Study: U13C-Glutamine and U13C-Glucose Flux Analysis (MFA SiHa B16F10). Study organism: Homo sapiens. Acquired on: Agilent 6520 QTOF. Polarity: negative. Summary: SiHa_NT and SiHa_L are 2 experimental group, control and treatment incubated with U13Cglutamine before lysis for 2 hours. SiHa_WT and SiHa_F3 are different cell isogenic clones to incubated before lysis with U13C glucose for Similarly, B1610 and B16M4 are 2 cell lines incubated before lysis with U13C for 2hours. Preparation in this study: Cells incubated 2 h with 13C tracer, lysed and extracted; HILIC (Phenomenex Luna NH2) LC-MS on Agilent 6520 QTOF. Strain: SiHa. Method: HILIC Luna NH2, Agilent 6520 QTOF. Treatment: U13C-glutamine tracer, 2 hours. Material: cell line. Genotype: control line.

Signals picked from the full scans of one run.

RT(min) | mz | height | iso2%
28.85 | 369.242 | 1.1e3 | -
28.85 | 134.974 | 1.1e3 | -
28.87 | 157.123 | 1.2e3 | -
28.87 | 293.177 | 1.1e3 | -
28.88 | 330.991 | 1.3e3 | -
28.90 | 461.291 | 1.0e3 | -
28.92 | 275.107 | 2.1e3 | -
28.92 | 465.147 | 1.5e3 | -
28.92 | 268.155 | 9.9e2 | -
28.95 | 410.242 | 1.1e3 | -
28.97 | 196.907 | 1.3e3 | -
28.97 | 334.144 | 1.1e3 | -
28.98 | 517.088 | 1.1e3 | -
28.98 | 295.155 | 1.0e3 | -
29.02 | 517.852 | 1.4e3 | -
29.03 | 233.045 | 1.7e3 | -
29.03 | 259.920 | 1.1e3 | -
29.03 | 263.101 | 1.1e3 | -
29.03 | 447.270 | 1.0e3 | -
29.05 | 193.055 | 2.2e3 | -
29.05 | 312.986 | 1.8e3 | -
29.07 | 291.097 | 1.1e3 | -
29.08 | 285.046 | 2.4e3 | -
29.08 | 168.964 | 1.1e3 | -
29.08 | 209.934 | 1.1e3 | -
29.08 | 272.097 | 1.0e3 | -
29.10 | 390.961 | 1.1e3 | -
29.12 | 416.264 | 1.2e3 | -
29.13 | 155.060 | 1.1e3 | -
29.15 | 289.061 | 2.2e3 | -
29.15 | 353.857 | 1.3e3 | -
29.15 | 277.122 | 1.0e3 | -
29.18 | 835.532 | 1.8e3 | -
29.20 | 380.973 | 9.8e2 | -
29.22 | 413.853 | 1.2e3 | -
29.23 | 297.153 | 1.0e3 | -
29.25 | 861.549 | 2.0e3 | -
29.25 | 885.548 | 1.5e3 | -
29.25 | 494.952 | 1.2e3 | -
29.28 | 465.150 | 1.4e3 | -
